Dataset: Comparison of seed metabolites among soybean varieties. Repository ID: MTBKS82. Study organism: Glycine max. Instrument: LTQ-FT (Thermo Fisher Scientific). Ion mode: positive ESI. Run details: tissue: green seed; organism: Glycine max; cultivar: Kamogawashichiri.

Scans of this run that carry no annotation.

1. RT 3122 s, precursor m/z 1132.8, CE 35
{1101.5, 100}

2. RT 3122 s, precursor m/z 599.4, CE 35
{197.3, 20} {207.3, 29} {209.2, 17} {221.2, 100} {223.3, 29} {233.1, 22} {237.3, 17} {247.3, 19} {261.3, 23} {273.3, 19} {275.3, 19} {287.3, 20} {299.3, 58} {387.3, 46} {391.3, 49} {413.4, 35} {419.4, 36} {431.4, 30} {507.3, 60} {563.3, 20} {581.4, 64} {582.4, 37}

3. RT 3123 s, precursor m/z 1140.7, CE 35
{1010.6, 5} {1081.7, 100} {1082.7, 63} {1083.7, 23} {1084.7, 9} {1111.8, 4} {1121.7, 45} {1122.7, 23} {1123.7, 8}

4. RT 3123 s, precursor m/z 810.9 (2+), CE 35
{308.3, 6} {666.0, 17} {666.8, 11} {680.1, 100} {680.9, 12} {681.8, 8} {722.7, 24} {723.6, 5} {727.6, 11} {736.4, 74} {737.1, 83} {788.2, 25} {793.2, 11} {794.0, 10} {994.4, 6} {1065.6, 15} {1066.6, 7} {1164.7, 36} {1165.7, 12} {1166.6, 6} {1221.6, 10} {1222.7, 11}

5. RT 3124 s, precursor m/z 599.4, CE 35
{207.3, 21} {209.3, 17} {221.2, 100} {223.2, 23} {249.1, 14} {251.3, 18} {277.2, 13} {287.3, 19} {299.3, 44} {313.4, 17} {364.7, 15} {387.3, 31} {391.5, 23} {413.4, 15} {419.4, 25} {431.3, 24} {441.6, 16} {479.3, 14} {507.3, 58} {541.6, 17} {581.4, 64} {582.4, 27}

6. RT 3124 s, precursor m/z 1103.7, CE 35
{339.3, 6} {485.3, 9} {486.3, 10} {504.4, 5} {607.4, 10} {608.3, 5} {647.5, 15} {648.5, 8} {665.3, 100} {666.3, 32} {667.4, 7} {745.4, 6} {834.4, 9} {859.2, 5} {892.4, 14} {893.5, 6} {1043.5, 34} {1044.4, 22} {1045.4, 5} {1083.6, 19} {1084.7, 11}

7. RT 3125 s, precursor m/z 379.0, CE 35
{310.0, 100} {311.0, 12} {312.0, 26}

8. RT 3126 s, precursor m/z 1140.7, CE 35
{1010.6, 5} {1081.7, 100} {1082.7, 55} {1083.6, 23} {1084.6, 6} {1121.6, 40} {1122.7, 20} {1123.7, 8}

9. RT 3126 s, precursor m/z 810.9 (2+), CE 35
{665.9, 9} {666.6, 7} {671.6, 5} {680.1, 60} {681.0, 19} {722.7, 18} {727.9, 6} {736.6, 100} {737.6, 22} {788.2, 25} {792.6, 5} {793.6, 11} {994.5, 5} {1065.6, 8} {1164.6, 25} {1165.6, 14} {1166.7, 6} {1221.6, 8}

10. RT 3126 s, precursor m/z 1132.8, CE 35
{1101.4, 100} {1102.4, 7}

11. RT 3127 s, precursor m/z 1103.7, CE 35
{339.2, 4} {485.5, 10} {486.3, 11} {487.2, 5} {607.3, 13} {632.4, 5} {647.3, 24} {648.5, 8} {665.3, 100} {666.5, 38} {667.4, 10} {834.3, 10} {891.6, 10} {892.4, 16} {893.4, 4} {1043.4, 38} {1044.5, 22} {1045.5, 6} {1083.7, 21} {1084.7, 15} {1085.7, 4}

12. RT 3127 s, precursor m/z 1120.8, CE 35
{570.6, 11} {648.5, 6} {665.3, 28} {666.4, 47} {667.5, 7} {835.1, 5} {880.7, 5} {893.3, 7} {971.5, 5} {1044.1, 21} {1044.7, 18} {1045.5, 9} {1084.7, 26} {1087.5, 5} {1093.8, 7} {1100.9, 4} {1101.7, 34} {1102.6, 100}

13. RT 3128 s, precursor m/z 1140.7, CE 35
{1010.6, 6} {1053.6, 5} {1081.7, 100} {1082.7, 64} {1083.7, 25} {1084.6, 6} {1121.7, 41} {1122.7, 22} {1123.6, 11}

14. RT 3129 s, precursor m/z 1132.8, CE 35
{1101.4, 100} {1102.5, 4}

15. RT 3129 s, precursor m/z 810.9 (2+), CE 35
{538.4, 7} {666.1, 27} {667.3, 6} {680.1, 100} {681.1, 24} {722.7, 22} {723.8, 5} {727.8, 13} {736.4, 88} {737.1, 93} {738.1, 8} {788.3, 28} {789.1, 7} {793.3, 13} {794.0, 5} {1065.5, 13} {1066.7, 10} {1164.6, 32} {1165.6, 17} {1166.6, 8} {1221.6, 12} {1222.6, 10}

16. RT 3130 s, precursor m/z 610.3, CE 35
{195.1, 18} {236.2, 7} {365.2, 15} {366.2, 5} {368.3, 14} {395.3, 7} {396.6, 13} {397.4, 92} {398.3, 31} {436.3, 14} {437.2, 4} {448.3, 100} {449.3, 27} {577.3, 26} {578.4, 7} {592.3, 6} {593.4, 4}

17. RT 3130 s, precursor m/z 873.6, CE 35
{533.4, 54} {534.4, 21} {592.3, 15} {593.4, 100} {594.4, 34} {595.4, 8}

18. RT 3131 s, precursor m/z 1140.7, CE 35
{1081.7, 100} {1082.7, 49} {1083.6, 22} {1084.6, 7} {1121.7, 39} {1122.7, 26} {1123.7, 10}

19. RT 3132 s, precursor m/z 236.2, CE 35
{86.0, 100} {87.1, 5}

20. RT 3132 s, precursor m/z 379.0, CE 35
{309.4, 9} {310.0, 100} {311.0, 14} {312.0, 27}

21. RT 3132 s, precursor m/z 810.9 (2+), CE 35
{666.1, 15} {679.8, 34} {680.6, 39} {722.6, 11} {723.5, 6} {727.7, 6} {736.6, 100} {737.7, 27} {787.9, 7} {788.7, 12} {793.6, 11} {1065.5, 9} {1066.6, 6} {1164.6, 23} {1165.7, 10} {1221.5, 8}

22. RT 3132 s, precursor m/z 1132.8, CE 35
{1043.5, 5} {1101.4, 100} {1102.6, 9}

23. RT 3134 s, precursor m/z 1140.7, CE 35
{1081.6, 100} {1082.7, 60} {1083.7, 20} {1084.8, 6} {1121.7, 34} {1122.7, 21} {1123.8, 10}

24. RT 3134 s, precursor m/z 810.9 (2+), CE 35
{308.1, 4} {666.1, 19} {667.0, 8} {680.2, 100} {681.1, 16} {722.7, 25} {727.6, 10} {736.4, 72} {737.1, 90} {788.1, 23} {789.8, 5} {793.1, 15} {794.1, 9} {994.5, 8} {1065.6, 16} {1066.6, 8} {1164.6, 24} {1165.5, 17} {1166.6, 9} {1221.7, 15} {1222.7, 6} {1223.7, 4}

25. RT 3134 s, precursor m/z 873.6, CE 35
{533.4, 57} {534.4, 20} {592.5, 21} {593.4, 100} {594.4, 39} {595.4, 9}

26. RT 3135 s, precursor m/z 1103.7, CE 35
{339.4, 6} {391.3, 4} {485.4, 12} {486.4, 11} {504.3, 4} {607.4, 10} {608.4, 5} {632.5, 5} {647.3, 25} {648.4, 8} {665.3, 100} {666.4, 36} {667.4, 7} {891.6, 6} {892.4, 13} {893.4, 8} {1043.4, 30} {1044.4, 21} {1045.5, 9} {1083.7, 24} {1084.7, 15} {1085.8, 6}

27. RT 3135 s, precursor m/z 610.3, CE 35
{195.2, 16} {236.3, 6} {365.2, 12} {366.3, 5} {368.4, 13} {396.4, 8} {397.3, 100} {398.3, 23} {399.4, 4} {436.2, 14} {448.3, 95} {449.3, 21} {577.3, 27} {578.4, 10}

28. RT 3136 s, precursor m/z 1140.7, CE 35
{1053.7, 5} {1081.7, 100} {1082.7, 54} {1083.7, 23} {1084.7, 5} {1111.8, 4} {1121.7, 33} {1122.7, 23} {1123.8, 9}

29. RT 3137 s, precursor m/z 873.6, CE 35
{533.4, 53} {534.4, 21} {535.4, 4} {592.5, 19} {593.4, 100} {594.3, 37} {595.4, 8}

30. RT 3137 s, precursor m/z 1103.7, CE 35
{485.4, 16} {486.3, 9} {487.3, 4} {514.3, 4} {607.2, 11} {608.2, 4} {632.4, 5} {647.4, 23} {648.5, 7} {665.3, 100} {666.3, 38} {667.4, 8} {834.5, 5} {892.3, 11} {893.3, 13} {1043.4, 36} {1044.5, 26} {1045.7, 10} {1083.7, 28} {1084.6, 12} {1085.6, 7}

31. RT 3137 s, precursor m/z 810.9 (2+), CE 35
{666.0, 9} {680.1, 52} {681.2, 11} {722.6, 12} {727.7, 5} {736.7, 100} {737.6, 16} {787.9, 8} {788.7, 7} {793.7, 7} {994.5, 4} {1065.6, 8} {1066.7, 6} {1164.6, 18} {1165.6, 10} {1221.6, 5} {1222.7, 7}

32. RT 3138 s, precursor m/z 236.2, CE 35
{86.1, 100} {87.1, 5}

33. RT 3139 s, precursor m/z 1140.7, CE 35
{1010.7, 5} {1053.7, 5} {1081.7, 100} {1082.7, 54} {1083.7, 22} {1084.7, 5} {1121.7, 40} {1122.6, 25} {1123.7, 8}

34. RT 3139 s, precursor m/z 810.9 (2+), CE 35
{308.4, 8} {666.2, 36} {667.1, 9} {680.1, 90} {680.9, 22} {722.8, 27} {727.8, 9} {736.4, 100} {737.1, 94} {738.1, 12} {788.2, 28} {789.0, 7} {792.7, 7} {793.8, 11} {994.4, 8} {1065.5, 13} {1066.7, 8} {1164.6, 34} {1165.6, 23} {1166.7, 7} {1221.6, 16} {1222.7, 9}

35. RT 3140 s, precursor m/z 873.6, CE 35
{533.4, 58} {534.3, 23} {535.4, 5} {592.5, 24} {593.4, 100} {594.4, 42} {595.4, 8}

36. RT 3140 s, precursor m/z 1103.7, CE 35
{339.3, 7} {485.4, 11} {486.2, 12} {504.4, 6} {536.3, 4} {607.4, 9} {632.5, 7} {647.3, 18} {648.5, 9} {665.3, 100} {666.3, 35} {667.4, 7} {834.4, 6} {859.5, 5} {892.4, 16} {893.5, 7} {1043.5, 24} {1044.5, 18} {1045.6, 9} {1083.6, 20} {1084.5, 19} {1085.6, 7}

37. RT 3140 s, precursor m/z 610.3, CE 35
{195.1, 16} {236.3, 7} {365.3, 17} {366.3, 5} {368.4, 9} {395.3, 4} {397.2, 100} {398.3, 28} {399.3, 5} {436.3, 10} {448.3, 90} {449.3, 19} {577.4, 16} {578.4, 7}

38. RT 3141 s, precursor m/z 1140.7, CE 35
{1081.6, 100} {1082.7, 55} {1083.7, 22} {1084.8, 5} {1121.7, 38} {1122.7, 21} {1123.7, 9}

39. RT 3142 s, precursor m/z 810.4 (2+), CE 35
{666.1, 14} {667.1, 5} {680.1, 47} {681.1, 9} {722.5, 12} {736.7, 100} {737.6, 16} {788.2, 15} {789.1, 5} {793.2, 7} {794.1, 5} {994.4, 5} {1065.6, 9} {1164.6, 23} {1165.6, 11} {1221.6, 7} {1222.5, 5}

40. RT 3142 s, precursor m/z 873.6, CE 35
{533.4, 61} {534.4, 19} {592.5, 21} {593.4, 100} {594.3, 36} {595.4, 7}

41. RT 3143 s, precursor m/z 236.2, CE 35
{86.0, 100} {87.0, 6}

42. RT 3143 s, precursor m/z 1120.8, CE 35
{648.6, 6} {665.3, 29} {666.5, 38} {667.4, 6} {879.3, 7} {893.0, 18} {1043.4, 5} {1044.5, 22} {1084.6, 22} {1085.6, 5} {1093.6, 7} {1094.7, 7} {1101.5, 34} {1102.5, 100} {1103.5, 8}

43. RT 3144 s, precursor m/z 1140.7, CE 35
{1081.6, 100} {1082.7, 55} {1083.7, 23} {1084.7, 5} {1121.7, 35} {1122.7, 23} {1123.7, 9}

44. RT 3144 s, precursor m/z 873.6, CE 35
{533.4, 51} {534.4, 21} {592.3, 17} {593.3, 100} {594.3, 37} {595.3, 8}

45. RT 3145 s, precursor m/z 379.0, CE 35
{310.0, 100} {311.1, 16} {312.0, 28}

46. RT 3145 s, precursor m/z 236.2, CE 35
{86.1, 100} {87.1, 5}

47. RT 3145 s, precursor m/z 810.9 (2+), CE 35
{666.1, 19} {680.1, 60} {681.0, 15} {722.6, 11} {727.7, 5} {736.7, 100} {737.5, 17} {788.1, 23} {789.2, 5} {793.0, 5} {793.9, 6} {994.5, 5} {1065.6, 8} {1066.6, 6} {1164.6, 24} {1165.6, 11} {1221.6, 8}

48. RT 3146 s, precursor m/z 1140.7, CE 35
{1010.6, 6} {1081.7, 100} {1082.7, 59} {1083.6, 26} {1084.6, 7} {1121.7, 38} {1122.7, 22} {1123.7, 11}

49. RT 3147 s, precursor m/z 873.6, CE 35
{533.3, 57} {534.4, 22} {535.4, 5} {592.5, 22} {593.4, 100} {594.4, 37} {595.4, 9}

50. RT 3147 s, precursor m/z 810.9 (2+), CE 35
{666.1, 17} {680.1, 54} {681.1, 14} {722.6, 13} {727.6, 5} {736.6, 100} {737.5, 17} {788.2, 11} {789.0, 4} {792.8, 5} {793.6, 10} {994.5, 6} {1065.6, 7} {1066.6, 6} {1164.6, 14} {1165.6, 14} {1166.6, 5} {1221.6, 10} {1222.7, 5}

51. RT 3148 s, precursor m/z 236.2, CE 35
{86.1, 100} {87.1, 5}

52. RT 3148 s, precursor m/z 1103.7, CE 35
{339.3, 5} {391.2, 5} {485.4, 15} {486.3, 10} {504.3, 5} {536.2, 8} {607.3, 12} {632.3, 5} {647.4, 20} {648.4, 9} {665.3, 100} {666.3, 33} {667.4, 10} {891.6, 6} {892.5, 13} {893.5, 7} {1043.5, 29} {1044.5, 18} {1045.6, 8} {1083.7, 23} {1084.6, 11} {1085.7, 5}

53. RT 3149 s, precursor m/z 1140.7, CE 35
{1010.6, 4} {1053.6, 4} {1081.6, 100} {1082.7, 50} {1083.7, 21} {1084.8, 5} {1121.7, 35} {1122.7, 23} {1123.7, 8}

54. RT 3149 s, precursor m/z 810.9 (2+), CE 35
{665.9, 9} {666.5, 10} {680.1, 59} {680.9, 9} {681.5, 6} {722.6, 14} {727.7, 5} {736.6, 100} {737.6, 16} {787.9, 11} {788.7, 6} {793.6, 9} {994.3, 4} {1065.6, 12} {1164.6, 16} {1165.6, 12} {1221.7, 8} {1222.6, 9}

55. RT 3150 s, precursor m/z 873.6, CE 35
{533.4, 55} {534.4, 20} {535.3, 4} {592.4, 18} {593.4, 100} {594.4, 37} {595.3, 8}

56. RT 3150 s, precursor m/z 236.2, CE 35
{86.0, 100} {87.1, 7}

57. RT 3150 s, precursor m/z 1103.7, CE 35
{339.3, 8} {485.4, 13} {486.3, 11} {607.3, 15} {608.4, 7} {632.3, 6} {647.3, 25} {648.5, 7} {665.4, 100} {666.4, 45} {667.4, 10} {834.4, 8} {891.6, 6} {892.5, 9} {893.5, 9} {1043.4, 29} {1044.5, 19} {1045.4, 11} {1083.6, 28} {1084.8, 13} {1085.8, 5}

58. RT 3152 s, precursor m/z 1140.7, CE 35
{1010.7, 5} {1081.6, 100} {1082.7, 63} {1083.7, 29} {1084.8, 8} {1111.7, 4} {1121.7, 45} {1122.7, 25} {1123.7, 12}

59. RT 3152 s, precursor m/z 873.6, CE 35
{533.3, 56} {534.4, 21} {535.4, 4} {592.5, 23} {593.4, 100} {594.3, 41} {595.3, 9}

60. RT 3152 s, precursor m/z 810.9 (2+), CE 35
{666.2, 23} {667.1, 5} {680.1, 59} {681.0, 10} {722.7, 14} {723.8, 4} {727.8, 4} {736.6, 100} {737.6, 22} {788.2, 16} {789.2, 4} {793.4, 11} {1065.6, 6} {1066.4, 6} {1164.6, 24} {1165.5, 14} {1221.7, 9} {1222.8, 5}
